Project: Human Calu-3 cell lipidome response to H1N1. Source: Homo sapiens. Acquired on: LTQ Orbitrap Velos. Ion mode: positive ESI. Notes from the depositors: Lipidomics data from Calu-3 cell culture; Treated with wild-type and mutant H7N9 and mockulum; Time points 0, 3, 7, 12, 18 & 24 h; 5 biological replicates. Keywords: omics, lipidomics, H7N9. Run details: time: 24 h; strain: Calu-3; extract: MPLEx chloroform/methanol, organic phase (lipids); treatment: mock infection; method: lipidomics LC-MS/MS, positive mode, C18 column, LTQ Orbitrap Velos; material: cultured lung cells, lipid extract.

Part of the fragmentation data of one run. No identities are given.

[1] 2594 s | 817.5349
ms2 <- data.frame(mz_values = c(184.1016, 381.2789, 461.2932, 463.4205, 464.3165, 475.4813, 489.5367, 501.7406, 533.2428, 535.7701, 583.4961, 599.4899, 623.3820, 632.6111, 645.4894, 683.8005, 698.5176, 728.3979, 735.5801, 758.0977, 758.7948, 773.5773, 774.5378, 781.4009, 785.6804, 799.7305, 800.5632, 807.9015),
  intensity_values = c(50, 33, 100, 39, 35, 71, 35, 27, 25, 34, 42, 87, 44, 79, 95, 27, 37, 31, 40, 46, 27, 35, 29, 41, 69, 91, 59, 42))

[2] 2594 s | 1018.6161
ms2 <- data.frame(mz_values = c(413.9525, 856.5639, 857.5656, 1018.6142),
  intensity_values = c(1, 10, 5, 100))

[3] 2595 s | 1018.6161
ms2 <- data.frame(mz_values = c(856.6050, 857.6205),
  intensity_values = c(100, 66))

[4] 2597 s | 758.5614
ms2 <- data.frame(mz_values = c(184.0132, 184.9633, 281.0182, 282.0926, 339.3973, 341.1417, 355.0702, 364.3099, 415.0399, 429.1105, 430.1437, 503.1461, 504.2477, 573.5012, 574.5167, 579.8667, 599.5427, 604.6419, 617.5397, 673.0514, 698.5009, 699.5518, 700.6500, 723.2915, 727.4374, 740.6072, 741.5558),
  intensity_values = c(100, 2, 19, 3, 4, 2, 3, 3, 2, 8, 2, 20, 6, 30, 2, 2, 3, 3, 62, 3, 3, 20, 4, 3, 2, 83, 5))

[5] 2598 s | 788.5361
ms2 <- data.frame(mz_values = c(184.0382, 305.9869, 313.2813, 406.3686, 408.2874, 504.5033, 506.2035, 524.5829, 531.3760, 548.3729, 569.3523, 592.4946, 603.7053, 614.7545, 647.6326, 651.7702, 654.6639, 664.7823, 685.0668, 690.6465, 727.6649, 729.5751, 730.8263, 732.4745, 745.4515, 770.5211, 771.3145, 780.0061),
  intensity_values = c(100, 3, 5, 4, 2, 3, 5, 7, 3, 5, 4, 3, 37, 4, 7, 3, 5, 5, 6, 6, 3, 14, 11, 4, 9, 87, 9, 6))

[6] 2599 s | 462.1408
ms2 <- data.frame(mz_values = c(174.9804, 295.2039, 335.2134, 337.3353, 339.1812, 361.7291, 369.3745, 385.3013, 388.3872, 402.3646, 418.4387, 420.1910, 432.3238, 434.8137, 443.6638, 444.4935, 445.1315, 453.2606),
  intensity_values = c(2, 2, 3, 2, 2, 2, 2, 2, 3, 3, 2, 2, 5, 4, 9, 14, 100, 3))

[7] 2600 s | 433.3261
ms2 <- data.frame(mz_values = c(98.9830, 101.9704, 149.0213, 208.9497, 210.8261, 210.9466, 322.1519, 327.3939, 349.9337, 390.7573, 396.8896),
  intensity_values = c(100, 2, 48, 12, 2, 15, 3, 2, 2, 2, 2))

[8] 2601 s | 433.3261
ms2 <- data.frame(mz_values = c(85.1031, 99.0296, 127.0227, 141.0531, 148.9588, 208.9027, 210.9089, 212.9798, 275.0460, 289.0525, 293.1215, 307.1402, 318.9550, 320.8617, 321.8427, 322.8942, 323.9638, 415.3060, 416.3244),
  intensity_values = c(15, 7, 45, 62, 6, 5, 8, 3, 100, 98, 16, 23, 8, 83, 3, 55, 2, 4, 2))

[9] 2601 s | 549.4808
ms2 <- data.frame(mz_values = c(93.0688, 95.0844, 97.1000, 107.0842, 109.0999, 111.0790, 111.1155, 121.0996, 123.1152, 125.1307, 135.1150, 137.1306, 149.1305, 151.1461, 153.1250, 163.1460, 177.1619, 211.2022, 219.2076, 221.2238, 237.2179, 239.2338, 265.2491, 377.3915, 395.4012, 475.3677, 531.3962, 549.4802),
  intensity_values = c(7, 49, 24, 6, 34, 3, 11, 25, 23, 2, 25, 12, 12, 5, 3, 4, 2, 2, 9, 2, 22, 11, 3, 11, 4, 2, 2, 100))

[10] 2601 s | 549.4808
ms2 <- data.frame(mz_values = c(121.1168, 123.1049, 125.1404, 135.0826, 137.0360, 149.1119, 151.1943, 153.0558, 211.1845, 219.2143, 237.1976, 238.2462, 239.1818, 265.2320, 293.2304, 295.2890, 297.3300, 313.2629, 321.3903, 394.4718, 395.4389, 475.5296, 493.4207, 506.4304, 530.6094, 531.4648, 532.4409, 540.6694),
  intensity_values = c(6, 9, 3, 9, 9, 8, 4, 3, 9, 15, 86, 5, 48, 20, 11, 4, 3, 3, 3, 8, 25, 18, 11, 3, 12, 100, 9, 7))

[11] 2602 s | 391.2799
ms2 <- data.frame(mz_values = c(113.0902, 148.9569, 166.9430, 251.0746, 261.0807, 279.1112, 373.2171),
  intensity_values = c(26, 90, 23, 4, 26, 100, 8))

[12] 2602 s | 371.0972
ms2 <- data.frame(mz_values = c(116.9666, 129.0528, 149.0429, 159.0126, 192.8947, 195.0333, 266.9955, 268.9463, 268.9723, 281.0478, 285.0059, 299.0575, 310.9928, 329.0032, 353.0395, 355.0651),
  intensity_values = c(22, 3, 4, 2, 2, 100, 9, 8, 2, 4, 67, 3, 6, 5, 2, 38))

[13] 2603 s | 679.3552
ms2 <- data.frame(mz_values = c(184.0714, 292.2697, 355.1102, 388.4395, 397.2819, 423.0655, 435.4462, 439.2759, 445.0944, 446.4277, 491.5785, 492.5652, 504.7689, 514.9618, 523.3873, 549.3468, 554.2797, 559.4496, 581.3547, 594.3237, 599.1251, 605.4281, 620.0087, 621.5053, 623.4507, 635.3636, 661.1627, 662.4849),
  intensity_values = c(16, 4, 4, 7, 4, 4, 4, 4, 7, 9, 8, 3, 6, 4, 3, 4, 4, 5, 3, 10, 7, 4, 8, 14, 7, 4, 56, 100))

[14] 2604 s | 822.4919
ms2 <- data.frame(mz_values = c(152.0048, 164.0045, 184.0708, 219.1713, 241.1532, 245.1481, 256.1638, 257.1478, 270.1792, 282.1429, 325.1482, 327.1641, 330.1018, 368.1537, 370.1691, 382.1688, 386.1636, 548.2652, 586.3170, 588.3323, 601.3404, 604.3277, 639.4875, 765.4226, 766.4305, 822.4924),
  intensity_values = c(1, 9, 3, 19, 5, 4, 1, 1, 3, 5, 10, 2, 2, 33, 4, 6, 20, 2, 40, 3, 7, 16, 1, 4, 7, 100))

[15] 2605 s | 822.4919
ms2 <- data.frame(mz_values = c(270.1298, 325.1241, 368.1264, 370.1791, 382.1706, 386.1837, 548.3636, 586.3615, 588.4189, 601.3574, 604.3457, 763.5616, 765.4691, 766.4730),
  intensity_values = c(3, 5, 24, 2, 9, 17, 2, 100, 5, 3, 48, 2, 4, 31))

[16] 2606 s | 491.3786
ms2 <- data.frame(mz_values = c(153.1886, 177.1813, 213.1294, 239.1825, 270.3035, 271.1943, 307.3013, 311.3675, 317.1134, 337.2645, 351.1686, 389.1244, 409.4144, 417.4578, 431.2352, 432.3773, 433.2281, 435.3744, 446.4919, 447.2179, 449.3047, 453.0939, 462.3343, 463.6922, 473.4262, 474.2713, 482.6629, 487.3456),
  intensity_values = c(8, 8, 7, 9, 6, 7, 7, 15, 8, 11, 8, 9, 6, 6, 31, 13, 22, 8, 17, 10, 17, 8, 12, 13, 100, 31, 25, 7))

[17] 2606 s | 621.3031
ms2 <- data.frame(mz_values = c(121.0995, 147.1149, 159.0785, 189.1613, 193.0386, 197.1302, 213.1605, 215.1401, 223.0488, 231.0753, 239.0442, 241.0604, 241.1922, 243.1710, 244.9942, 271.2020, 279.1109, 295.1050, 297.1211, 321.0240, 335.1728, 377.0869, 397.0548, 433.1484, 453.1169, 509.1779, 565.2413, 621.3016),
  intensity_values = c(1, 4, 3, 1, 2, 1, 3, 9, 9, 1, 1, 1, 2, 3, 2, 20, 15, 2, 1, 2, 13, 4, 2, 26, 12, 22, 3, 100))

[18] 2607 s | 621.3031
ms2 <- data.frame(mz_values = c(215.1666, 222.9962, 241.1312, 271.1151, 279.0239, 320.9987, 335.0901, 377.1480, 433.1471, 453.1154, 509.1936, 564.6411, 565.2707, 603.6257, 604.3970, 621.3051),
  intensity_values = c(4, 3, 9, 13, 5, 2, 18, 2, 25, 5, 40, 4, 100, 2, 2, 91))

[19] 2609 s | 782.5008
ms2 <- data.frame(mz_values = c(146.9796, 184.0707, 219.1712, 260.1609, 303.1662, 346.1714, 577.5122, 599.4921),
  intensity_values = c(8, 24, 100, 45, 20, 31, 3, 6))

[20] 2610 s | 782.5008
ms2 <- data.frame(mz_values = c(184.0387, 219.1771, 244.1555, 260.2213, 303.2226, 346.1507, 562.9564, 564.3479, 599.5779, 641.6768, 721.7825, 723.6342, 764.6257),
  intensity_values = c(2, 7, 2, 36, 6, 32, 2, 100, 6, 7, 2, 34, 3))

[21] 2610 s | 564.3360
ms2 <- data.frame(mz_values = c(219.1712, 260.1610, 346.1716),
  intensity_values = c(100, 31, 20))

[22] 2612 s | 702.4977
ms2 <- data.frame(mz_values = c(183.9736, 220.0998, 306.0783, 346.2629, 364.2669, 484.2366, 503.3427, 524.3280, 632.2379, 642.3371, 643.5029, 684.3300, 685.4747, 702.5012),
  intensity_values = c(100, 2, 4, 3, 7, 27, 11, 19, 4, 2, 3, 8, 5, 7))

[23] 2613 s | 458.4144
ms2 <- data.frame(mz_values = c(98.0953, 116.1056, 156.1363, 174.1466, 325.3061, 440.4046, 458.4144),
  intensity_values = c(3, 3, 16, 94, 60, 5, 100))

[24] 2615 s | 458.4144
ms2 <- data.frame(mz_values = c(156.1452, 174.0738, 325.2531, 326.2120, 440.4452, 441.3225),
  intensity_values = c(6, 36, 100, 7, 12, 5))

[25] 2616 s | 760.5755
ms2 <- data.frame(mz_values = c(184.0327, 496.3894, 504.2936, 522.4849, 575.5468, 601.5961, 606.6224, 619.5644, 701.5186, 742.5966, 743.6520),
  intensity_values = c(100, 2, 4, 3, 9, 4, 3, 54, 2, 42, 8))

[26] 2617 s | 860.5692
ms2 <- data.frame(mz_values = c(91.9940, 93.9746, 172.1371, 172.9368, 184.0708, 185.0746, 207.9942, 223.1038, 233.7734, 283.0138, 285.2490, 288.2561, 318.7736, 472.7135, 530.2861, 555.8228, 619.3989, 676.8956, 773.4968, 822.3976, 853.5894),
  intensity_values = c(4, 3, 3, 3, 100, 11, 7, 4, 3, 6, 3, 3, 3, 3, 4, 3, 4, 3, 11, 4, 3))

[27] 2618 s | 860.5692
ms2 <- data.frame(mz_values = c(184.0452, 393.3795, 476.3401, 504.2490, 526.5127, 578.9081, 595.4620, 600.5957, 642.1528, 654.8117, 674.5431, 675.7317, 682.9440, 698.3656, 740.4875, 759.2850, 773.6106, 787.5660, 790.5399, 800.5450, 801.6569, 806.6714, 816.6444, 830.0360, 842.6775, 843.7490, 851.5454, 852.5626),
  intensity_values = c(71, 13, 20, 12, 17, 23, 22, 48, 21, 14, 13, 56, 21, 16, 13, 13, 100, 13, 25, 19, 37, 16, 60, 14, 47, 53, 35, 16))

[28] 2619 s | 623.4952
ms2 <- data.frame(mz_values = c(91.0531, 93.0687, 95.0844, 97.1001, 105.0686, 107.0842, 109.0998, 117.0682, 119.0840, 121.0996, 123.1154, 129.0681, 131.0837, 133.0993, 143.0836, 145.0991, 147.1148, 157.0989, 159.1146, 171.1146, 173.1304, 184.0712, 302.9386, 304.9417, 313.2689, 434.1502, 435.1555, 623.4949),
  intensity_values = c(100, 57, 97, 19, 54, 27, 59, 62, 52, 22, 21, 32, 66, 28, 23, 31, 20, 14, 24, 10, 11, 25, 12, 13, 13, 13, 16, 10))

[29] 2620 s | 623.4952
ms2 <- data.frame(mz_values = c(130.9951, 143.0445, 145.1246, 159.1276, 169.1252, 171.0984, 185.1990, 199.0965, 223.1453, 225.0969, 237.1225, 239.2182, 253.1876, 269.1133, 293.3436, 297.2417, 311.2848, 313.2193, 337.2443, 339.3058, 361.2442, 367.3132, 434.1673, 511.2751, 531.4486, 549.5385, 567.3333, 605.5264),
  intensity_values = c(13, 10, 8, 10, 8, 22, 17, 9, 11, 7, 8, 17, 8, 8, 10, 9, 9, 100, 24, 12, 13, 17, 15, 15, 16, 17, 86, 16))

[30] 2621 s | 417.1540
ms2 <- data.frame(mz_values = c(147.1525, 159.0564, 165.0471, 210.9197, 215.1310, 223.0270, 228.9073, 271.1604, 279.0525, 280.2719, 297.2117, 305.0229, 335.1000, 357.1910, 359.1634, 361.0816, 362.1103, 399.2968, 400.2024),
  intensity_values = c(3, 4, 2, 4, 23, 12, 13, 6, 51, 2, 2, 29, 61, 4, 2, 100, 3, 12, 4))

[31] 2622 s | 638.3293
ms2 <- data.frame(mz_values = c(165.0602, 184.0706, 185.0740, 186.0750, 190.9914, 222.8429, 237.1797, 241.0085, 243.2802, 276.2757, 283.2566, 311.2904, 337.0173, 393.0806, 394.0827, 435.0267, 470.1184, 525.1727, 526.1759, 527.5696, 565.5787, 581.2384, 582.2373, 608.5096),
  intensity_values = c(3, 88, 23, 10, 3, 3, 3, 3, 3, 3, 7, 6, 4, 13, 9, 2, 4, 13, 37, 3, 3, 12, 100, 3))

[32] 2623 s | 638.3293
ms2 <- data.frame(mz_values = c(183.9841, 283.2530, 540.3900, 564.3184, 568.1683, 578.4213, 581.3199, 582.2262, 620.3029, 621.3828, 628.9841),
  intensity_values = c(8, 3, 3, 2, 12, 3, 7, 100, 9, 20, 3))

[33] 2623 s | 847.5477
ms2 <- data.frame(mz_values = c(97.0638, 106.1387, 154.0076, 184.0705, 205.1560, 213.1616, 219.1714, 259.2375, 274.2591, 280.9709, 293.1815, 298.9901, 302.2137, 311.2537, 313.2671, 370.6996, 517.1811, 549.4824, 552.3366, 558.4437, 703.4208),
  intensity_values = c(7, 5, 5, 25, 24, 6, 100, 6, 6, 19, 8, 28, 6, 9, 15, 5, 9, 13, 13, 6, 8))

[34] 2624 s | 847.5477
ms2 <- data.frame(mz_values = c(217.1147, 219.1640, 298.9829, 410.1941, 429.4070, 510.5384, 511.2428, 517.1296, 524.4429, 552.3679, 587.4399, 593.3109, 609.2716, 611.2970, 640.6047, 662.6544, 693.6355, 703.5298, 720.6995, 724.6575, 754.2152, 760.4386, 770.5454, 788.5093, 798.6073, 812.5044, 828.6820, 829.9359),
  intensity_values = c(7, 9, 40, 11, 10, 7, 7, 19, 7, 99, 17, 13, 14, 14, 7, 32, 8, 18, 10, 7, 9, 10, 100, 40, 18, 15, 10, 13))

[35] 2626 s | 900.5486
ms2 <- data.frame(mz_values = c(307.9480, 309.2290, 349.4132, 544.2083, 554.4941, 572.2026, 575.4333, 640.4924, 715.7899, 738.4370, 760.6647, 780.6801, 781.7090, 790.5013, 792.8271, 797.4506, 799.6703, 815.6848, 818.7574, 820.0574, 826.4490, 828.4076, 842.5270, 864.6383, 870.4701, 882.5466, 883.6515, 884.6458),
  intensity_values = c(9, 32, 9, 13, 10, 10, 11, 29, 38, 10, 21, 17, 8, 18, 8, 17, 11, 38, 17, 12, 12, 10, 100, 31, 10, 74, 43, 15))

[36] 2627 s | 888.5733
ms2 <- data.frame(mz_values = c(287.0744, 425.3340, 427.3058, 522.5491, 587.3285, 646.4534, 650.1276, 657.5720, 676.5809, 703.6438, 709.4966, 726.5519, 800.3236, 801.6473, 803.9050, 814.6443, 828.3940, 829.7284, 832.5737, 834.0895, 844.0516, 844.8540, 852.5800, 854.1360, 859.3199, 861.4285, 870.5282, 879.0803),
  intensity_values = c(10, 6, 7, 10, 6, 7, 7, 8, 7, 21, 14, 10, 8, 100, 13, 12, 6, 17, 7, 10, 7, 7, 21, 7, 6, 9, 22, 21))

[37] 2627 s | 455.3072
ms2 <- data.frame(mz_values = c(95.0842, 111.0428, 141.9600, 146.0306, 171.0028, 175.0139, 190.0602, 223.1981, 257.1998, 311.7430, 315.1523, 329.1676, 343.0715, 350.3707, 363.7952, 377.2166, 408.3692, 445.7695, 445.7912, 455.3061),
  intensity_values = c(2, 1, 1, 1, 4, 2, 1, 1, 1, 1, 11, 10, 2, 3, 1, 1, 1, 1, 1, 100))

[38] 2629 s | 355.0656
ms2 <- data.frame(mz_values = c(103.1432, 175.0767, 255.1353, 263.1820, 266.9528, 268.0098, 268.9402, 284.9808, 297.2227, 299.2453, 309.2239, 337.2197, 338.2738, 339.2194),
  intensity_values = c(6, 12, 4, 2, 100, 5, 3, 8, 4, 4, 2, 20, 3, 4))

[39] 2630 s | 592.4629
ms2 <- data.frame(mz_values = c(104.1058, 124.9983, 184.0708, 592.4614),
  intensity_values = c(100, 3, 18, 43))

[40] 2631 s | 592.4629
ms2 <- data.frame(mz_values = c(184.0613, 221.1961, 309.3664, 391.4184, 448.2385, 505.4991, 515.3817, 516.5033, 521.2048, 522.1066, 523.1751, 530.3220, 531.5084, 532.4041, 533.3917, 534.4351, 537.2660, 546.8242, 547.5629, 548.2735, 551.3505, 556.6036, 557.6458, 574.3766, 575.4301, 576.1270, 583.7781, 584.5285),
  intensity_values = c(17, 5, 4, 7, 5, 8, 13, 9, 10, 100, 10, 8, 11, 14, 20, 8, 4, 9, 7, 7, 6, 4, 6, 66, 55, 8, 16, 5))

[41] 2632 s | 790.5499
ms2 <- data.frame(mz_values = c(184.0601, 185.0404, 387.1555, 437.3353, 461.4017, 463.3229, 465.2816, 485.3130, 503.3397, 506.6925, 532.3799, 547.4242, 572.2890, 591.5066, 605.6305, 616.4644, 649.5322, 664.8240, 666.5144, 692.7029, 703.4288, 727.7988, 730.2598, 731.5942, 766.2408, 772.6323, 774.0247, 790.5613),
  intensity_values = c(29, 9, 9, 5, 24, 12, 6, 11, 7, 16, 4, 5, 5, 15, 100, 5, 10, 7, 6, 8, 6, 6, 5, 74, 6, 43, 15, 80))

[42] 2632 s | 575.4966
ms2 <- data.frame(mz_values = c(93.0687, 95.0844, 97.0637, 97.1000, 99.0791, 107.0842, 109.0998, 111.0791, 111.1155, 113.0948, 121.0996, 123.1153, 125.0940, 127.1096, 135.1150, 137.1306, 139.1098, 149.1304, 151.1461, 153.1253, 163.1459, 165.1616, 177.1614, 219.2073, 237.2179, 247.2380, 265.2490, 575.4954),
  intensity_values = c(18, 81, 3, 48, 4, 19, 55, 7, 23, 5, 64, 31, 2, 2, 60, 18, 2, 32, 8, 5, 13, 5, 5, 14, 31, 11, 27, 100))

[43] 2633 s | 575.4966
ms2 <- data.frame(mz_values = c(121.0711, 123.1592, 135.0204, 149.0387, 151.0654, 163.0788, 165.1227, 173.1641, 177.2199, 219.0719, 237.1531, 238.2076, 247.2297, 251.2259, 265.1675, 266.2340, 293.3151, 321.3029, 322.3365, 405.3768, 450.1449, 499.3122, 501.4364, 502.4221, 519.6786, 557.4619, 558.3770, 559.4790),
  intensity_values = c(6, 8, 15, 11, 10, 9, 4, 4, 4, 19, 81, 9, 23, 6, 100, 9, 11, 43, 5, 4, 6, 4, 42, 9, 6, 19, 8, 13))

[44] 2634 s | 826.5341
ms2 <- data.frame(mz_values = c(184.0241, 370.0934, 441.1118, 458.1681, 470.9653, 475.7858, 541.9199, 546.3667, 588.3920, 589.4554, 606.4163, 608.4752, 619.7375, 632.5979, 641.4987, 643.5604, 646.4683, 685.4144, 725.4377, 739.5414, 741.5725, 766.6967, 767.6436, 768.8000, 790.6006, 808.5723, 809.4510, 811.0676),
  intensity_values = c(51, 12, 8, 16, 9, 6, 10, 7, 9, 16, 53, 17, 12, 13, 24, 12, 100, 14, 10, 19, 13, 9, 51, 25, 18, 83, 18, 7))

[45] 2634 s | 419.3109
ms2 <- data.frame(mz_values = c(99.9188, 109.0995, 117.0684, 147.1143, 149.0212, 149.1218, 153.0531, 271.0942, 276.7566, 349.6985, 355.8814, 401.3437),
  intensity_values = c(2, 4, 5, 4, 100, 4, 10, 2, 3, 3, 2, 2))

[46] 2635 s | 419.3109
ms2 <- data.frame(mz_values = c(71.0624, 127.0663, 148.9994, 167.0403, 247.1930, 261.1863, 275.0828, 289.2831, 293.1292, 297.1920, 307.2567, 335.3264, 358.9136, 361.1393, 363.1827, 383.3612, 387.2590, 401.3221, 402.3268, 410.4174),
  intensity_values = c(5, 45, 27, 3, 3, 3, 100, 3, 46, 4, 3, 2, 4, 4, 4, 3, 3, 19, 7, 3))

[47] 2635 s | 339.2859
ms2 <- data.frame(mz_values = c(93.0687, 95.0844, 97.0636, 97.1000, 107.0842, 109.0998, 111.0791, 111.1154, 121.0996, 123.1152, 125.0945, 125.1309, 135.1150, 137.1306, 139.1097, 149.1304, 151.1458, 153.1251, 163.1459, 165.1612, 167.1405, 177.1613, 191.1767, 205.1921, 247.2388, 265.2490, 322.3130, 339.2847),
  intensity_values = c(3, 14, 2, 13, 4, 11, 2, 7, 13, 5, 2, 2, 12, 2, 3, 8, 1, 3, 3, 2, 1, 2, 1, 1, 4, 6, 1, 100))

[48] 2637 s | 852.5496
ms2 <- data.frame(mz_values = c(105.0161, 114.1174, 144.9243, 146.9798, 182.0935, 184.0706, 207.2531, 207.9967, 229.8723, 286.9877, 304.3109, 309.8176, 384.1493, 416.1755, 448.2479, 578.2768, 602.3132, 613.7134, 634.3383, 640.8624, 667.4539, 686.8854, 738.3637, 764.4045, 765.4487, 792.4847, 795.4232, 796.4418),
  intensity_values = c(5, 5, 5, 8, 4, 100, 5, 6, 4, 14, 5, 5, 12, 16, 4, 7, 10, 5, 35, 5, 8, 5, 9, 12, 7, 31, 10, 24))

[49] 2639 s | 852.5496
ms2 <- data.frame(mz_values = c(286.9802, 416.1539, 437.4559, 495.2221, 546.3071, 566.2448, 586.1885, 602.2413, 605.5397, 634.4421, 642.4921, 645.7096, 650.4448, 667.4586, 694.6576, 732.8595, 748.0817, 764.5078, 765.5704, 792.5525, 793.6591, 794.7206, 795.4843, 796.5487, 808.4846, 834.5886, 835.5264, 836.5654),
  intensity_values = c(38, 21, 5, 7, 5, 9, 8, 29, 6, 100, 6, 12, 5, 26, 14, 5, 8, 28, 23, 51, 57, 6, 25, 49, 8, 21, 5, 8))

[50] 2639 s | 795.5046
ms2 <- data.frame(mz_values = c(95.0844, 109.0999, 120.9646, 184.0708, 195.0001, 337.2694, 339.2848, 359.2507, 361.2664, 439.2160, 441.2329, 457.2267, 459.2421),
  intensity_values = c(2, 2, 65, 14, 11, 93, 100, 27, 13, 3, 2, 73, 69))

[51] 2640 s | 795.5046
ms2 <- data.frame(mz_values = c(337.3452, 339.3543, 359.3403, 457.2567, 459.2380, 777.5431),
  intensity_values = c(3, 5, 4, 100, 84, 11))
